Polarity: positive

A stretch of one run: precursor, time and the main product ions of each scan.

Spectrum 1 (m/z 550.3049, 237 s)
picco 133.0858 int. 21
picco 177.1119 int. 9
picco 190.1116 int. 7
picco 215.1300 int. 23
picco 216.1366 int. 5
picco 265.1615 int. 7
picco 334.2173 int. 6
picco 436.2398 int. 7
picco 529.0410 int. 6
picco 531.2944 int. 9
picco 547.2899 int. 13
picco 547.8041 int. 14
picco 548.2979 int. 16
picco 550.2974 int. 100

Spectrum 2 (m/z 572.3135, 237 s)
picco 89.0575 int. 8
picco 97.1020 int. 3
picco 121.0751 int. 4
picco 133.0875 int. 6
picco 215.1283 int. 10
picco 216.1260 int. 4
picco 552.3193 int. 5
picco 552.8126 int. 5
picco 553.3141 int. 6
picco 561.3198 int. 5
picco 569.2991 int. 7
picco 569.8026 int. 7
picco 570.2913 int. 8
picco 572.3080 int. 100

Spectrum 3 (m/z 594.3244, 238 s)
picco 197.1179 int. 6
picco 203.0598 int. 7
picco 215.1237 int. 9
picco 251.1256 int. 5
picco 264.8900 int. 5
picco 283.8656 int. 8
picco 292.1805 int. 5
picco 349.2019 int. 5
picco 514.1981 int. 5
picco 591.3198 int. 15
picco 591.8125 int. 11
picco 592.2587 int. 5
picco 592.3306 int. 12
picco 594.3208 int. 100

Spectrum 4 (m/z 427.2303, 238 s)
picco 109.0728 int. 8
picco 114.0990 int. 7
picco 155.0723 int. 7
picco 167.0027 int. 7
picco 184.0699 int. 8
picco 225.9889 int. 7
picco 273.1594 int. 7
picco 314.0891 int. 7
picco 322.6789 int. 6
picco 391.1927 int. 8
picco 396.2928 int. 8
picco 424.8562 int. 8
picco 425.2195 int. 9
picco 427.2292 int. 100

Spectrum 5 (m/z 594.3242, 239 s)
picco 121.0738 int. 5
picco 133.0852 int. 7
picco 215.1279 int. 23
picco 216.1363 int. 6
picco 259.1520 int. 6
picco 409.2507 int. 5
picco 453.2588 int. 7
picco 464.7663 int. 8
picco 543.6417 int. 5
picco 585.3436 int. 11
picco 591.3123 int. 33
picco 591.8211 int. 16
picco 592.3429 int. 10
picco 594.3210 int. 100

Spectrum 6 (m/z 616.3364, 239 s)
picco 215.1258 int. 14
picco 243.9500 int. 8
picco 245.9272 int. 7
picco 290.9271 int. 12
picco 309.9532 int. 7
picco 329.9621 int. 7
picco 331.9522 int. 8
picco 393.9737 int. 6
picco 415.9707 int. 8
picco 422.0260 int. 6
picco 613.3307 int. 12
picco 613.8293 int. 11
picco 614.3397 int. 8
picco 616.3357 int. 100

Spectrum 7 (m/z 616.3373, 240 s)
picco 101.0590 int. 8
picco 133.0847 int. 13
picco 215.1259 int. 18
picco 243.9409 int. 7
picco 245.9381 int. 15
picco 289.9441 int. 8
picco 415.9799 int. 6
picco 475.9910 int. 10
picco 540.0067 int. 15
picco 605.3434 int. 7
picco 613.3258 int. 20
picco 613.8304 int. 14
picco 614.3291 int. 15
picco 616.3379 int. 100

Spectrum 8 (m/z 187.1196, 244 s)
picco 75.0231 int. 6
picco 122.0183 int. 7
picco 143.0341 int. 6
picco 145.9216 int. 6
picco 149.0109 int. 10
picco 151.1047 int. 9
picco 163.0031 int. 12
picco 165.0199 int. 8
picco 177.0469 int. 10
picco 180.0201 int. 7
picco 187.1214 int. 100

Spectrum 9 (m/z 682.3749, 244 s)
picco 215.1223 int. 24
picco 269.9160 int. 10
picco 324.1249 int. 12
picco 326.0806 int. 11
picco 357.0959 int. 12
picco 377.1588 int. 14
picco 521.3468 int. 12
picco 539.2748 int. 11
picco 581.3102 int. 12
picco 633.3016 int. 10
picco 653.8259 int. 10
picco 679.3794 int. 31
picco 680.3540 int. 14
picco 682.3699 int. 100

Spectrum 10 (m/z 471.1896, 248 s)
picco 147.1156 int. 9
picco 209.0557 int. 11
picco 227.0576 int. 18
picco 245.0688 int. 21
picco 263.0740 int. 19
picco 281.1280 int. 9
picco 283.0882 int. 12
picco 291.1035 int. 11
picco 301.0905 int. 17
picco 307.0822 int. 10
picco 315.0950 int. 10
picco 410.4886 int. 10
picco 455.2446 int. 13
picco 471.1909 int. 100

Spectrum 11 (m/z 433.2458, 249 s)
picco 83.0874 int. 10
picco 97.1027 int. 10
picco 125.0921 int. 11
picco 143.1051 int. 7
picco 171.1016 int. 15
picco 189.1130 int. 24
picco 227.1271 int. 77
picco 245.1378 int. 100
picco 246.1430 int. 21
picco 363.2261 int. 11
picco 397.2221 int. 21
picco 415.2315 int. 47
picco 416.2412 int. 20
picco 433.2522 int. 24

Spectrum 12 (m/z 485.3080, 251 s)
picco 123.0442 int. 9
picco 138.1001 int. 9
picco 163.0763 int. 8
picco 185.1250 int. 13
picco 236.1284 int. 8
picco 263.0838 int. 10
picco 264.9632 int. 9
picco 314.1367 int. 8
picco 338.0600 int. 8
picco 340.1487 int. 9
picco 375.1744 int. 12
picco 424.1466 int. 8
picco 483.2519 int. 16
picco 485.3015 int. 100

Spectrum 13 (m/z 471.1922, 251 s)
picco 148.0944 int. 7
picco 223.0637 int. 10
picco 227.0635 int. 11
picco 244.9257 int. 8
picco 245.0729 int. 22
picco 263.0733 int. 10
picco 300.9053 int. 7
picco 301.0908 int. 11
picco 319.1078 int. 12
picco 339.6886 int. 7
picco 374.1320 int. 7
picco 392.2683 int. 7
picco 469.2356 int. 6
picco 471.1905 int. 100

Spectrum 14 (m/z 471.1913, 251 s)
picco 227.0586 int. 19
picco 227.1265 int. 9
picco 236.2668 int. 5
picco 245.0680 int. 24
picco 263.0832 int. 14
picco 283.0861 int. 6
picco 301.0960 int. 7
picco 317.0778 int. 5
picco 319.0709 int. 5
picco 319.1013 int. 7
picco 427.0535 int. 5
picco 439.0800 int. 5
picco 459.2060 int. 5
picco 471.1900 int. 100

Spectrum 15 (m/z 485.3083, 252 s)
picco 166.9448 int. 6
picco 174.9983 int. 6
picco 187.0071 int. 8
picco 227.1278 int. 6
picco 261.0208 int. 8
picco 263.0435 int. 7
picco 274.0978 int. 8
picco 277.1006 int. 7
picco 288.1414 int. 7
picco 289.0819 int. 6
picco 453.9817 int. 7
picco 483.2539 int. 9
picco 483.2932 int. 15
picco 485.3120 int. 100

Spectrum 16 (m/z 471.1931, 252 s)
picco 111.0785 int. 9
picco 227.0636 int. 15
picco 228.0612 int. 7
picco 245.0674 int. 17
picco 259.0936 int. 8
picco 263.0773 int. 14
picco 269.1937 int. 10
picco 301.1005 int. 17
picco 319.1027 int. 11
picco 325.1870 int. 7
picco 393.0158 int. 7
picco 469.2155 int. 7
picco 469.2928 int. 9
picco 471.1919 int. 100

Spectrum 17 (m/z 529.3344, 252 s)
picco 177.0735 int. 6
picco 181.0476 int. 7
picco 216.9197 int. 6
picco 263.0996 int. 6
picco 279.1581 int. 9
picco 345.2102 int. 6
picco 358.9096 int. 6
picco 471.1815 int. 11
picco 493.1767 int. 9
picco 515.2480 int. 9
picco 515.5991 int. 6
picco 522.8024 int. 6
picco 527.3219 int. 12
picco 529.3352 int. 100

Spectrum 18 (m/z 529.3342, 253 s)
picco 151.0706 int. 4
picco 177.1111 int. 5
picco 249.0939 int. 4
picco 341.1265 int. 4
picco 343.0725 int. 3
picco 349.1555 int. 4
picco 355.1676 int. 4
picco 395.7025 int. 4
picco 399.7956 int. 4
picco 471.1855 int. 8
picco 485.3348 int. 4
picco 499.9262 int. 4
picco 527.2306 int. 4
picco 529.3339 int. 100

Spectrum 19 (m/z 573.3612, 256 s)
picco 87.0440 int. 5
picco 93.0388 int. 5
picco 141.0911 int. 5
picco 293.2051 int. 5
picco 308.1530 int. 5
picco 315.1253 int. 5
picco 338.0661 int. 5
picco 416.1221 int. 5
picco 444.6509 int. 5
picco 551.2054 int. 5
picco 553.2888 int. 5
picco 570.4528 int. 5
picco 571.3174 int. 8
picco 573.3602 int. 100

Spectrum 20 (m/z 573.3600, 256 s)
picco 109.1000 int. 5
picco 125.0027 int. 5
picco 141.0921 int. 5
picco 213.0553 int. 5
picco 245.0410 int. 5
picco 347.1019 int. 5
picco 347.2305 int. 7
picco 374.8459 int. 5
picco 472.1300 int. 5
picco 519.0580 int. 6
picco 531.0093 int. 8
picco 565.2805 int. 5
picco 571.3101 int. 7
picco 573.3597 int. 100

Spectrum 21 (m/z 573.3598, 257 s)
picco 97.0649 int. 8
picco 115.0514 int. 10
picco 125.1005 int. 13
picco 249.1532 int. 12
picco 349.0745 int. 12
picco 349.2002 int. 12
picco 382.1605 int. 10
picco 414.1346 int. 10
picco 431.1898 int. 8
picco 490.6715 int. 10
picco 522.4812 int. 11
picco 571.2800 int. 10
picco 571.3466 int. 12
picco 573.3606 int. 100

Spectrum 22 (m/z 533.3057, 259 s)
picco 124.0770 int. 11
picco 143.0738 int. 11
picco 263.0786 int. 11
picco 284.1737 int. 11
picco 303.1383 int. 10
picco 331.1981 int. 11
picco 442.2481 int. 17
picco 466.0474 int. 13
picco 467.1558 int. 12
picco 490.0500 int. 13
picco 492.5363 int. 11
picco 530.2905 int. 14
picco 531.2911 int. 35
picco 533.3072 int. 100

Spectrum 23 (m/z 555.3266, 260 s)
picco 114.0587 int. 9
picco 133.0870 int. 17
picco 141.0874 int. 12
picco 184.0778 int. 9
picco 219.1137 int. 9
picco 491.8158 int. 9
picco 515.0854 int. 10
picco 520.2844 int. 9
picco 525.2513 int. 11
picco 539.7338 int. 9
picco 552.3065 int. 18
picco 552.3442 int. 13
picco 553.3143 int. 29
picco 555.3228 int. 100

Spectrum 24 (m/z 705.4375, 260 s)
picco 247.1309 int. 9
picco 253.9718 int. 12
picco 303.1080 int. 9
picco 308.0281 int. 9
picco 326.2156 int. 10
picco 330.1023 int. 9
picco 375.2377 int. 9
picco 381.0729 int. 9
picco 399.1821 int. 13
picco 488.8543 int. 13
picco 643.9996 int. 28
picco 690.9764 int. 9
picco 703.4111 int. 15
picco 705.4413 int. 100

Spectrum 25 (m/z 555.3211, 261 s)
picco 155.1110 int. 14
picco 180.1168 int. 11
picco 184.0741 int. 14
picco 185.0217 int. 14
picco 201.1436 int. 11
picco 333.0449 int. 11
picco 465.0357 int. 10
picco 477.3813 int. 13
picco 495.0578 int. 12
picco 552.3251 int. 27
picco 552.8127 int. 17
picco 553.2856 int. 11
picco 553.3221 int. 25
picco 555.3276 int. 100

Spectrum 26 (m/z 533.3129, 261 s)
picco 155.1001 int. 9
picco 179.0404 int. 12
picco 210.1077 int. 12
picco 231.1403 int. 16
picco 287.0306 int. 10
picco 321.2322 int. 12
picco 422.2397 int. 11
picco 444.1530 int. 12
picco 482.2950 int. 9
picco 530.3021 int. 33
picco 530.7957 int. 13
picco 531.2283 int. 10
picco 531.2936 int. 37
picco 533.3060 int. 100

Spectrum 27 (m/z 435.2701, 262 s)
picco 171.0739 int. 6
picco 181.0489 int. 10
picco 205.1250 int. 6
picco 221.1173 int. 8
picco 241.0276 int. 9
picco 299.0486 int. 7
picco 309.9672 int. 8
picco 382.1155 int. 7
picco 389.2387 int. 7
picco 399.1371 int. 7
picco 417.2530 int. 9
picco 433.2204 int. 13
picco 433.2567 int. 23
picco 435.2743 int. 100

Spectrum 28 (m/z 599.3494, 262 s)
picco 85.0636 int. 11
picco 125.0965 int. 11
picco 189.1079 int. 8
picco 201.1203 int. 10
picco 203.0491 int. 8
picco 239.1645 int. 17
picco 251.1500 int. 14
picco 422.1898 int. 10
picco 488.7164 int. 11
picco 578.2860 int. 9
picco 596.3452 int. 13
picco 596.8486 int. 18
picco 597.3384 int. 14
picco 599.3461 int. 100

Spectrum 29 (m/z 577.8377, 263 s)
picco 81.0706 int. 39
picco 89.0689 int. 32
picco 131.0841 int. 38
picco 199.1469 int. 41
picco 260.1978 int. 34
picco 350.0356 int. 32
picco 379.0505 int. 33
picco 492.0579 int. 31
picco 545.2932 int. 32
picco 557.3005 int. 40
picco 565.8484 int. 33
picco 575.3275 int. 61
picco 576.3105 int. 36
picco 577.8401 int. 100

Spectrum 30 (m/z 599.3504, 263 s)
picco 234.1318 int. 13
picco 240.1793 int. 12
picco 347.1256 int. 13
picco 459.0778 int. 14
picco 520.2972 int. 17
picco 528.9861 int. 12
picco 535.1317 int. 13
picco 561.2521 int. 14
picco 596.3484 int. 63
picco 596.8400 int. 26
picco 597.2689 int. 28
picco 597.3262 int. 14
picco 597.3650 int. 32
picco 599.3510 int. 100

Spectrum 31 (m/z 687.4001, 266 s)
picco 133.0843 int. 15
picco 151.0441 int. 9
picco 189.1185 int. 10
picco 191.0720 int. 10
picco 204.1050 int. 8
picco 227.9765 int. 9
picco 232.1390 int. 10
picco 343.1064 int. 9
picco 370.0918 int. 9
picco 633.3243 int. 11
picco 684.3997 int. 11
picco 684.8940 int. 14
picco 685.3645 int. 14
picco 687.4073 int. 100

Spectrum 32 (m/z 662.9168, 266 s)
picco 143.0234 int. 57
picco 210.1118 int. 64
picco 301.1877 int. 62
picco 416.1064 int. 68
picco 417.1207 int. 57
picco 445.1909 int. 79
picco 499.2908 int. 68
picco 539.2128 int. 66
picco 555.3338 int. 74
picco 581.5954 int. 60
picco 593.2551 int. 68
picco 622.0807 int. 68
picco 659.3903 int. 98
picco 661.4094 int. 100

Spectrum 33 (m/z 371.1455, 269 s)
picco 121.0630 int. 10
picco 190.0549 int. 16
picco 191.0636 int. 20
picco 207.0242 int. 11
picco 237.1122 int. 13
picco 240.1393 int. 10
picco 291.1380 int. 11
picco 317.2555 int. 10
picco 328.6985 int. 12
picco 337.7459 int. 11
picco 348.9998 int. 10
picco 354.1772 int. 13
picco 356.0190 int. 11
picco 371.1498 int. 100

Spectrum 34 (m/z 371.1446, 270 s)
picco 108.0462 int. 5
picco 136.0720 int. 5
picco 151.0059 int. 5
picco 190.0604 int. 14
picco 193.1241 int. 5
picco 238.0524 int. 6
picco 269.1338 int. 6
picco 275.1404 int. 10
picco 277.1860 int. 7
picco 319.0021 int. 6
picco 348.7183 int. 5
picco 349.0063 int. 5
picco 357.7444 int. 6
picco 371.1487 int. 100

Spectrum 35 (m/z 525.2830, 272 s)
picco 133.0885 int. 11
picco 156.0368 int. 14
picco 174.1136 int. 15
picco 179.0680 int. 12
picco 189.1135 int. 16
picco 207.1154 int. 15
picco 229.0675 int. 11
picco 323.1835 int. 11
picco 395.0327 int. 12
picco 496.2740 int. 11
picco 521.8180 int. 14
picco 523.2751 int. 24
picco 523.3375 int. 12
picco 525.2767 int. 100

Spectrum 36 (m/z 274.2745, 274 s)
picco 86.0547 int. 6
picco 106.0859 int. 6
picco 139.1228 int. 7
picco 164.0594 int. 7
picco 184.9790 int. 7
picco 199.1109 int. 6
picco 208.1094 int. 6
picco 218.1066 int. 6
picco 221.1525 int. 7
picco 227.1820 int. 6
picco 249.0120 int. 5
picco 252.9535 int. 6
picco 256.2683 int. 13
picco 274.2755 int. 100

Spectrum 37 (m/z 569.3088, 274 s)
picco 133.0873 int. 11
picco 143.1101 int. 9
picco 173.0115 int. 11
picco 187.1091 int. 9
picco 215.1302 int. 25
picco 234.1476 int. 11
picco 277.1124 int. 13
picco 332.2042 int. 9
picco 547.0110 int. 10
picco 549.3082 int. 13
picco 566.3782 int. 11
picco 566.8198 int. 10
picco 567.3555 int. 12
picco 569.3030 int. 100

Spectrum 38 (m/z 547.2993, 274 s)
picco 83.0498 int. 23
picco 153.0923 int. 25
picco 167.0648 int. 23
picco 171.0966 int. 36
picco 201.1473 int. 25
picco 215.1340 int. 100
picco 233.1476 int. 26
picco 235.0774 int. 30
picco 245.2586 int. 24
picco 293.1761 int. 23
picco 318.9053 int. 24
picco 319.1104 int. 25
picco 544.3415 int. 24
picco 545.2752 int. 50

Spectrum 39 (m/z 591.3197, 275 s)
picco 133.0879 int. 11
picco 201.1018 int. 12
picco 215.1288 int. 40
picco 237.1093 int. 19
picco 243.2216 int. 11
picco 282.1373 int. 15
picco 347.2075 int. 12
picco 464.2671 int. 11
picco 533.0392 int. 11
picco 554.2615 int. 12
picco 563.3497 int. 11
picco 588.2866 int. 17
picco 589.3559 int. 26
picco 591.3209 int. 100

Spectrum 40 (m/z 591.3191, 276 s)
picco 139.1165 int. 12
picco 189.0967 int. 12
picco 189.1272 int. 16
picco 197.1186 int. 28
picco 215.1242 int. 47
picco 285.1143 int. 15
picco 387.2253 int. 13
picco 464.4748 int. 12
picco 494.2939 int. 12
picco 497.3010 int. 19
picco 587.2578 int. 12
picco 589.2973 int. 26
picco 589.3323 int. 25
picco 591.3185 int. 100

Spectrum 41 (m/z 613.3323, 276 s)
picco 183.0996 int. 10
picco 215.1320 int. 19
picco 227.1604 int. 9
picco 283.1531 int. 11
picco 348.2071 int. 10
picco 418.1543 int. 8
picco 499.4603 int. 8
picco 558.0447 int. 9
picco 599.3407 int. 8
picco 610.3365 int. 18
picco 610.8476 int. 10
picco 611.2982 int. 16
picco 611.3486 int. 11
picco 613.3287 int. 100

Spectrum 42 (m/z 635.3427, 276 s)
picco 125.0946 int. 15
picco 147.1040 int. 8
picco 177.1076 int. 10
picco 215.1299 int. 39
picco 315.0966 int. 12
picco 377.2213 int. 8
picco 527.8104 int. 7
picco 597.3231 int. 7
picco 615.3593 int. 8
picco 626.3942 int. 7
picco 632.3316 int. 12
picco 632.8596 int. 13
picco 633.3586 int. 25
picco 635.3442 int. 100

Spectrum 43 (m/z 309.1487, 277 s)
picco 147.0429 int. 16
picco 148.0491 int. 14
picco 150.0698 int. 9
picco 162.0662 int. 26
picco 171.0469 int. 9
picco 209.0928 int. 9
picco 229.0837 int. 11
picco 241.0994 int. 12
picco 263.1598 int. 10
picco 267.1154 int. 10
picco 277.1254 int. 17
picco 293.2211 int. 10
picco 307.1716 int. 13
picco 309.1504 int. 100

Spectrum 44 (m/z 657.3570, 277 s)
picco 201.0764 int. 8
picco 215.1273 int. 22
picco 315.0833 int. 8
picco 343.2087 int. 14
picco 385.4418 int. 8
picco 644.6808 int. 8
picco 648.9691 int. 9
picco 654.3019 int. 8
picco 654.3558 int. 17
picco 654.8409 int. 8
picco 654.8712 int. 9
picco 655.3749 int. 12
picco 655.4321 int. 8
picco 657.3545 int. 100

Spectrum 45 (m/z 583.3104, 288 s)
picco 104.0965 int. 11
picco 197.0764 int. 10
picco 217.0660 int. 11
picco 233.1369 int. 11
picco 267.1549 int. 10
picco 288.9351 int. 15
picco 310.0280 int. 10
picco 338.1736 int. 10
picco 426.6979 int. 14
picco 457.6608 int. 10
picco 482.0970 int. 11
picco 571.8092 int. 11
picco 581.3165 int. 15
picco 583.3035 int. 100

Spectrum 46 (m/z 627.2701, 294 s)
picco 177.0891 int. 14
picco 203.1358 int. 10
picco 223.0115 int. 10
picco 245.0692 int. 14
picco 254.9230 int. 10
picco 321.1719 int. 10
picco 369.1927 int. 11
picco 387.1818 int. 10
picco 457.1713 int. 15
picco 544.0692 int. 10
picco 607.3629 int. 13
picco 624.0322 int. 45
picco 625.0281 int. 11
picco 627.2728 int. 100

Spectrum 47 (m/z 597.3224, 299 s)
picco 101.0611 int. 4
picco 111.0773 int. 5
picco 221.0655 int. 5
picco 376.2568 int. 5
picco 409.2153 int. 11
picco 424.1988 int. 5
picco 437.1870 int. 6
picco 437.2148 int. 9
picco 438.2096 int. 5
picco 447.7421 int. 4
picco 483.6987 int. 5
picco 497.0975 int. 7
picco 595.3250 int. 12
picco 597.3274 int. 100

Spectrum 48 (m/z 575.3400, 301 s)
picco 125.0911 int. 19
picco 189.1129 int. 27
picco 211.1388 int. 19
picco 227.1275 int. 88
picco 245.1400 int. 48
picco 369.2247 int. 59
picco 387.2397 int. 100
picco 398.2269 int. 22
picco 399.2377 int. 21
picco 415.2312 int. 74
picco 539.3226 int. 35
picco 540.3187 int. 28
picco 557.3345 int. 33
picco 558.3422 int. 19

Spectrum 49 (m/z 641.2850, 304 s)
picco 184.0752 int. 10
picco 227.0602 int. 18
picco 227.1253 int. 23
picco 245.0729 int. 20
picco 253.1400 int. 10
picco 263.0785 int. 18
picco 385.1581 int. 11
picco 415.1653 int. 12
picco 451.1746 int. 10
picco 453.1796 int. 30
picco 455.1855 int. 10
picco 483.2506 int. 10
picco 638.3630 int. 10
picco 641.2850 int. 100

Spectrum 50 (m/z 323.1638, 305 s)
picco 107.0469 int. 12
picco 125.0964 int. 22
picco 133.0660 int. 15
picco 147.0771 int. 12
picco 151.0780 int. 19
picco 176.0816 int. 19
picco 189.0922 int. 19
picco 227.0575 int. 15
picco 236.0798 int. 16
picco 246.0762 int. 13
picco 263.0809 int. 32
picco 306.1274 int. 14
picco 321.2093 int. 14
picco 323.1671 int. 100

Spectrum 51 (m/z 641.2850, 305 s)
picco 227.0594 int. 16
picco 227.1294 int. 13
picco 228.1323 int. 9
picco 263.0762 int. 15
picco 273.1822 int. 11
picco 274.0406 int. 8
picco 397.1568 int. 7
picco 453.1775 int. 34
picco 471.1931 int. 14
picco 571.2098 int. 8
picco 638.3082 int. 9
picco 638.3575 int. 19
picco 639.3051 int. 13
picco 641.2843 int. 100

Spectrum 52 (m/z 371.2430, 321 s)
picco 83.0262 int. 9
picco 189.1043 int. 18
picco 203.0774 int. 12
picco 227.1309 int. 15
picco 276.9843 int. 12
picco 329.2055 int. 8
picco 350.6747 int. 11
picco 352.0537 int. 9
picco 358.0133 int. 19
picco 360.0112 int. 9
picco 360.2339 int. 10
picco 369.2269 int. 15
picco 369.2746 int. 13
picco 371.2444 int. 100

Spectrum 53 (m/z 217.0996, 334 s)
picco 105.0317 int. 59
picco 109.1031 int. 51
picco 159.0027 int. 61
picco 160.0079 int. 49
picco 174.9839 int. 56
picco 178.0326 int. 66
picco 183.0146 int. 44
picco 183.1195 int. 71
picco 190.0547 int. 80
picco 191.0693 int. 76
picco 192.1195 int. 100
picco 193.0927 int. 59
picco 194.0913 int. 73

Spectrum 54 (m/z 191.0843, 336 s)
picco 121.0997 int. 8
picco 163.0473 int. 6
picco 164.0718 int. 9
picco 165.0692 int. 7
picco 189.0671 int. 10
picco 191.0854 int. 100

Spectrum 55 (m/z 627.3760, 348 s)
picco 152.9764 int. 14
picco 180.2213 int. 11
picco 204.9941 int. 14
picco 210.1581 int. 13
picco 387.2040 int. 13
picco 416.9692 int. 13
picco 541.0120 int. 17
picco 616.3699 int. 12
picco 623.9887 int. 15
picco 624.0420 int. 27
picco 624.3742 int. 20
picco 624.8630 int. 17
picco 625.3604 int. 17
picco 627.3825 int. 100

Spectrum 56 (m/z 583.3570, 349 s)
picco 261.0355 int. 9
picco 263.2347 int. 12
picco 307.2592 int. 15
picco 463.9345 int. 10
picco 491.1250 int. 10
picco 555.0280 int. 11
picco 571.2968 int. 12
picco 580.2977 int. 10
picco 580.3561 int. 13
picco 580.4027 int. 13
picco 580.8438 int. 16
picco 581.3340 int. 13
picco 581.8340 int. 15
picco 583.3614 int. 100

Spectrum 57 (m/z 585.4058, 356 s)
picco 133.0866 int. 36
picco 209.9913 int. 36
picco 323.2613 int. 90
picco 324.1576 int. 36
picco 448.2226 int. 42
picco 462.1747 int. 34
picco 525.2197 int. 45
picco 582.3521 int. 65
picco 582.5024 int. 37
picco 582.8459 int. 84
picco 582.8983 int. 36
picco 583.1343 int. 35
picco 583.3813 int. 100
picco 583.8454 int. 58

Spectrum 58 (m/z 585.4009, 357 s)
picco 133.0819 int. 10
picco 227.1770 int. 10
picco 234.2254 int. 8
picco 414.1120 int. 7
picco 428.3224 int. 7
picco 468.6832 int. 9
picco 513.1864 int. 9
picco 563.0266 int. 8
picco 582.3119 int. 13
picco 582.3523 int. 26
picco 582.8537 int. 39
picco 583.3506 int. 37
picco 583.8618 int. 13
picco 585.3952 int. 100

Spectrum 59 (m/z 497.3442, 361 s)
picco 160.1204 int. 6
picco 163.0439 int. 8
picco 180.1112 int. 6
picco 184.0757 int. 14
picco 227.1271 int. 7
picco 250.1075 int. 5
picco 307.2683 int. 9
picco 451.1941 int. 5
picco 479.7055 int. 5
picco 494.8053 int. 6
picco 495.2877 int. 17
picco 495.3699 int. 6
picco 495.7734 int. 10
picco 497.3411 int. 100

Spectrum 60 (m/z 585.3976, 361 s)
picco 189.1254 int. 6
picco 214.0670 int. 6
picco 233.0779 int. 6
picco 307.2650 int. 7
picco 329.1362 int. 8
picco 353.1281 int. 5
picco 440.8071 int. 7
picco 445.7016 int. 7
picco 488.1364 int. 7
picco 570.2864 int. 6
picco 582.3372 int. 14
picco 582.8336 int. 11
picco 583.3571 int. 19
picco 585.3977 int. 100

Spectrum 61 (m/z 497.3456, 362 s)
picco 109.0665 int. 9
picco 133.0857 int. 9
picco 184.0761 int. 14
picco 191.1008 int. 9
picco 307.2418 int. 14
picco 430.1882 int. 10
picco 436.2049 int. 12
picco 461.2371 int. 10
picco 481.3600 int. 12
picco 494.2934 int. 27
picco 495.2913 int. 18
picco 495.3438 int. 10
picco 495.7921 int. 16
picco 497.3455 int. 100

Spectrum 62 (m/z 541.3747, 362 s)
picco 133.0844 int. 7
picco 206.1299 int. 6
picco 275.1524 int. 7
picco 378.2011 int. 7
picco 403.1798 int. 7
picco 427.2663 int. 8
picco 468.2456 int. 7
picco 518.0643 int. 6
picco 529.2743 int. 7
picco 531.1368 int. 8
picco 538.3290 int. 14
picco 538.8143 int. 14
picco 539.3452 int. 16
picco 541.3676 int. 100

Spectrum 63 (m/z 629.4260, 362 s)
picco 127.1119 int. 11
picco 195.0974 int. 16
picco 217.0692 int. 13
picco 317.1682 int. 12
picco 359.1940 int. 12
picco 441.3320 int. 12
picco 484.2695 int. 13
picco 533.7070 int. 13
picco 563.5349 int. 15
picco 626.3721 int. 13
picco 627.3464 int. 28
picco 627.3797 int. 40
picco 627.5970 int. 14
picco 629.4301 int. 100

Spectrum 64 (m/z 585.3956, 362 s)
picco 137.0691 int. 10
picco 138.0564 int. 9
picco 179.1028 int. 10
picco 329.1588 int. 9
picco 337.0940 int. 11
picco 354.2717 int. 9
picco 400.0423 int. 10
picco 436.2268 int. 9
picco 520.5983 int. 10
picco 582.3389 int. 10
picco 582.8304 int. 10
picco 583.3354 int. 11
picco 583.3834 int. 11
picco 585.3970 int. 100

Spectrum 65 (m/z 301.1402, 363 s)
picco 121.0900 int. 8
picco 123.1187 int. 7
picco 156.1071 int. 7
picco 189.0222 int. 10
picco 221.2242 int. 7
picco 233.0835 int. 7
picco 242.2814 int. 8
picco 263.2293 int. 15
picco 277.1539 int. 9
picco 280.1404 int. 9
picco 282.2828 int. 8
picco 299.0947 int. 10
picco 299.1835 int. 17
picco 301.1423 int. 100

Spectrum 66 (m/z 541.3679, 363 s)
picco 89.0599 int. 6
picco 90.0630 int. 7
picco 227.1968 int. 12
picco 296.1636 int. 7
picco 408.1017 int. 7
picco 415.1776 int. 7
picco 418.1601 int. 8
picco 503.0436 int. 11
picco 538.3300 int. 27
picco 538.8481 int. 10
picco 539.3101 int. 13
picco 539.3521 int. 16
picco 539.3833 int. 11
picco 541.3741 int. 100

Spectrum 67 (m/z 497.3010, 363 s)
picco 99.0872 int. 13
picco 109.0626 int. 15
picco 124.0802 int. 12
picco 156.1927 int. 14
picco 184.0704 int. 33
picco 189.0392 int. 25
picco 194.8797 int. 12
picco 293.1428 int. 12
picco 386.1796 int. 12
picco 397.2144 int. 14
picco 419.3118 int. 12
picco 476.5581 int. 12
picco 495.7988 int. 15
picco 497.3035 int. 100

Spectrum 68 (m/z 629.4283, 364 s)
picco 93.0679 int. 7
picco 201.1255 int. 6
picco 219.1261 int. 6
picco 338.1788 int. 7
picco 345.7411 int. 6
picco 351.2029 int. 11
picco 360.1819 int. 6
picco 382.0233 int. 7
picco 448.2773 int. 6
picco 546.9164 int. 6
picco 626.0386 int. 7
picco 626.3933 int. 7
picco 627.3940 int. 10
picco 629.4218 int. 100

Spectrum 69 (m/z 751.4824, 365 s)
picco 149.0203 int. 5
picco 227.1978 int. 5
picco 239.0735 int. 5
picco 407.0247 int. 5
picco 426.1640 int. 4
picco 552.3097 int. 4
picco 587.3571 int. 5
picco 650.5706 int. 5
picco 668.6605 int. 5
picco 720.4471 int. 6
picco 730.9066 int. 4
picco 748.4893 int. 6
picco 749.4329 int. 8
picco 751.4848 int. 100

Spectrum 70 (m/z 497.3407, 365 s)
picco 89.0629 int. 6
picco 133.0888 int. 11
picco 184.0761 int. 15
picco 272.2332 int. 6
picco 294.0967 int. 7
picco 303.0353 int. 6
picco 365.2044 int. 8
picco 379.3475 int. 6
picco 390.0233 int. 7
picco 433.2072 int. 6
picco 475.4723 int. 6
picco 493.9873 int. 6
picco 495.2563 int. 7
picco 497.3461 int. 100

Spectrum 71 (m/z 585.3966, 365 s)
picco 149.0989 int. 6
picco 188.1998 int. 8
picco 197.1345 int. 7
picco 269.0583 int. 7
picco 327.2898 int. 8
picco 392.2494 int. 7
picco 422.7495 int. 8
picco 472.2383 int. 7
picco 567.3979 int. 7
picco 582.0779 int. 10
picco 582.3570 int. 8
picco 583.3799 int. 15
picco 583.4328 int. 7
picco 585.3955 int. 100

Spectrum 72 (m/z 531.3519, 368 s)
picco 189.0053 int. 4
picco 189.1130 int. 4
picco 215.1004 int. 4
picco 295.2289 int. 4
picco 343.2459 int. 8
picco 372.8263 int. 4
picco 387.2451 int. 5
picco 486.2018 int. 4
picco 513.3389 int. 10
picco 514.3459 int. 5
picco 515.3087 int. 4
picco 529.2894 int. 4
picco 529.3464 int. 8
picco 531.3505 int. 100

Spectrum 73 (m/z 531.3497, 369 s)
picco 80.0548 int. 6
picco 123.0845 int. 6
picco 128.0665 int. 6
picco 151.0909 int. 7
picco 163.1120 int. 8
picco 237.0589 int. 6
picco 275.1955 int. 7
picco 293.1994 int. 7
picco 354.1982 int. 7
picco 371.2424 int. 7
picco 466.7410 int. 6
picco 509.7773 int. 9
picco 529.8151 int. 10
picco 531.3459 int. 100

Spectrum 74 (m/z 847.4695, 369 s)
picco 165.0235 int. 10
picco 171.0856 int. 6
picco 187.0464 int. 7
picco 315.1544 int. 9
picco 429.1686 int. 12
picco 464.3145 int. 6
picco 588.2493 int. 7
picco 591.2221 int. 18
picco 650.7393 int. 7
picco 685.4208 int. 9
picco 770.0038 int. 7
picco 843.5031 int. 8
picco 844.9535 int. 7
picco 847.4731 int. 100

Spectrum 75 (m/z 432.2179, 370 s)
picco 101.0287 int. 12
picco 221.2313 int. 14
picco 227.0607 int. 12
picco 232.0760 int. 18
picco 245.0663 int. 36
picco 246.0704 int. 17
picco 263.0794 int. 32
picco 305.1011 int. 10
picco 357.2201 int. 11
picco 367.6950 int. 11
picco 401.1203 int. 10
picco 421.0414 int. 13
picco 430.2552 int. 15
picco 432.2205 int. 100

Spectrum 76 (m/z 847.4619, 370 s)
picco 152.1138 int. 5
picco 227.1276 int. 5
picco 372.2674 int. 6
picco 429.1652 int. 11
picco 591.2252 int. 27
picco 659.3621 int. 14
picco 686.4125 int. 5
picco 694.8392 int. 5
picco 709.0485 int. 5
picco 744.4509 int. 5
picco 838.0523 int. 5
picco 844.4489 int. 7
picco 845.2854 int. 6
picco 847.4667 int. 100

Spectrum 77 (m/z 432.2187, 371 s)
picco 176.1324 int. 9
picco 183.0328 int. 9
picco 240.1480 int. 9
picco 245.0741 int. 11
picco 301.1376 int. 14
picco 304.1027 int. 40
picco 338.1609 int. 9
picco 347.1711 int. 16
picco 351.1937 int. 13
picco 363.1488 int. 9
picco 376.0042 int. 11
picco 429.3142 int. 22
picco 430.3644 int. 9
picco 432.2197 int. 100

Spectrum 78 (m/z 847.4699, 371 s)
picco 127.0409 int. 5
picco 139.1060 int. 5
picco 153.0491 int. 4
picco 257.9280 int. 4
picco 314.2739 int. 5
picco 339.3055 int. 4
picco 347.0941 int. 9
picco 406.1376 int. 7
picco 591.2203 int. 12
picco 685.4117 int. 5
picco 829.4655 int. 5
picco 844.5356 int. 5
picco 844.9926 int. 5
picco 847.4640 int. 100

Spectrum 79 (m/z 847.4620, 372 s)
picco 106.0373 int. 7
picco 227.1275 int. 7
picco 325.2775 int. 6
picco 429.1719 int. 7
picco 530.6636 int. 6
picco 591.2238 int. 10
picco 591.2791 int. 7
picco 659.3523 int. 11
picco 659.3871 int. 7
picco 685.4226 int. 10
picco 755.4358 int. 7
picco 844.4734 int. 7
picco 845.5378 int. 8
picco 847.4730 int. 100

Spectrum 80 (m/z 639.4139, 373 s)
picco 113.0552 int. 9
picco 184.0775 int. 9
picco 246.9221 int. 8
picco 269.0818 int. 8
picco 304.3052 int. 9
picco 310.9024 int. 8
picco 386.2578 int. 8
picco 435.3685 int. 8
picco 515.6121 int. 14
picco 582.0126 int. 8
picco 588.2224 int. 9
picco 589.7380 int. 8
picco 636.8706 int. 8
picco 639.4117 int. 100

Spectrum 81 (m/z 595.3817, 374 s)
picco 131.0856 int. 7
picco 141.0000 int. 7
picco 387.0256 int. 7
picco 404.1737 int. 7
picco 421.1552 int. 7
picco 461.1324 int. 8
picco 537.7755 int. 7
picco 545.2435 int. 10
picco 548.3298 int. 8
picco 555.3159 int. 16
picco 558.2689 int. 9
picco 574.8402 int. 7
picco 577.2963 int. 9
picco 595.3784 int. 100

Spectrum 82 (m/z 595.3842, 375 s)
picco 81.0752 int. 9
picco 109.0898 int. 8
picco 123.1197 int. 9
picco 191.1465 int. 9
picco 198.1269 int. 9
picco 225.2218 int. 9
picco 247.1355 int. 8
picco 353.2019 int. 8
picco 459.1859 int. 9
picco 534.2474 int. 9
picco 593.1687 int. 8
picco 593.3657 int. 9
picco 593.4155 int. 9
picco 595.3757 int. 100

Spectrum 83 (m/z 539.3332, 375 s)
picco 157.1246 int. 38
picco 199.1509 int. 35
picco 213.0377 int. 27
picco 271.1396 int. 27
picco 323.0652 int. 32
picco 339.2142 int. 28
picco 343.9975 int. 29
picco 345.1792 int. 58
picco 401.1226 int. 38
picco 447.0933 int. 29
picco 536.3585 int. 35
picco 536.8129 int. 38
picco 537.3438 int. 100
picco 537.3910 int. 47

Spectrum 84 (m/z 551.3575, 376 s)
picco 133.0831 int. 11
picco 134.0875 int. 10
picco 167.1445 int. 6
picco 215.0581 int. 6
picco 240.1372 int. 6
picco 269.0985 int. 7
picco 279.2093 int. 9
picco 287.1297 int. 6
picco 405.2213 int. 6
picco 477.1412 int. 7
picco 492.8275 int. 7
picco 549.3098 int. 15
picco 549.3722 int. 8
picco 551.3517 int. 100

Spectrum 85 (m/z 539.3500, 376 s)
picco 210.0481 int. 47
picco 269.1729 int. 43
picco 321.9466 int. 46
picco 386.1996 int. 49
picco 434.2032 int. 37
picco 483.7309 int. 43
picco 496.0289 int. 41
picco 503.3271 int. 38
picco 519.2994 int. 39
picco 529.8397 int. 35
picco 536.3326 int. 80
picco 536.4900 int. 35
picco 537.3411 int. 100
picco 537.3673 int. 93

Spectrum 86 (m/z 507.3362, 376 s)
picco 83.0832 int. 51
picco 133.0848 int. 66
picco 147.1144 int. 46
picco 155.0660 int. 46
picco 166.0721 int. 64
picco 207.0573 int. 44
picco 241.0774 int. 39
picco 300.2000 int. 36
picco 310.9865 int. 41
picco 318.1210 int. 49
picco 469.2521 int. 41
picco 481.9696 int. 44
picco 505.3296 int. 100
picco 505.8026 int. 56

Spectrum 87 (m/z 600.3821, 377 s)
picco 156.1417 int. 11
picco 221.1434 int. 10
picco 253.1054 int. 10
picco 284.8721 int. 8
picco 291.1287 int. 10
picco 328.7816 int. 8
picco 483.5868 int. 9
picco 491.3496 int. 9
picco 510.7254 int. 9
picco 571.4799 int. 8
picco 597.3589 int. 22
picco 597.8925 int. 26
picco 598.4027 int. 31
picco 600.3782 int. 100

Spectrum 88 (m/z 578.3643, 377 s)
picco 89.0591 int. 16
picco 184.1731 int. 10
picco 277.0898 int. 11
picco 293.9615 int. 10
picco 323.2605 int. 19
picco 347.0107 int. 9
picco 397.1066 int. 9
picco 483.7839 int. 12
picco 489.1835 int. 10
picco 535.2775 int. 13
picco 545.3766 int. 12
picco 559.3843 int. 10
picco 561.2664 int. 13
picco 578.3580 int. 100

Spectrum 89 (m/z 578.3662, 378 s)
picco 187.1117 int. 10
picco 240.1615 int. 10
picco 283.1626 int. 16
picco 420.7324 int. 13
picco 435.4538 int. 12
picco 470.0870 int. 9
picco 544.4061 int. 13
picco 569.5900 int. 14
picco 575.3835 int. 15
picco 575.4154 int. 15
picco 575.8507 int. 12
picco 576.3251 int. 25
picco 576.4126 int. 15
picco 578.3668 int. 100

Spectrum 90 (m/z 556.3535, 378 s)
picco 89.0539 int. 9
picco 115.0388 int. 11
picco 152.1192 int. 11
picco 156.0935 int. 9
picco 177.1160 int. 12
picco 233.0799 int. 15
picco 297.1593 int. 9
picco 346.1666 int. 8
picco 413.2646 int. 9
picco 442.6722 int. 9
picco 499.5253 int. 10
picco 522.1310 int. 8
picco 553.3302 int. 8
picco 556.3502 int. 100

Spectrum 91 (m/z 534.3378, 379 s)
picco 113.1292 int. 7
picco 133.0841 int. 18
picco 177.1110 int. 21
picco 210.1181 int. 8
picco 263.2336 int. 7
picco 329.1924 int. 6
picco 339.8638 int. 7
picco 351.2078 int. 6
picco 531.3469 int. 21
picco 531.3865 int. 14
picco 531.8316 int. 13
picco 532.3525 int. 9
picco 532.3911 int. 19
picco 534.3378 int. 100
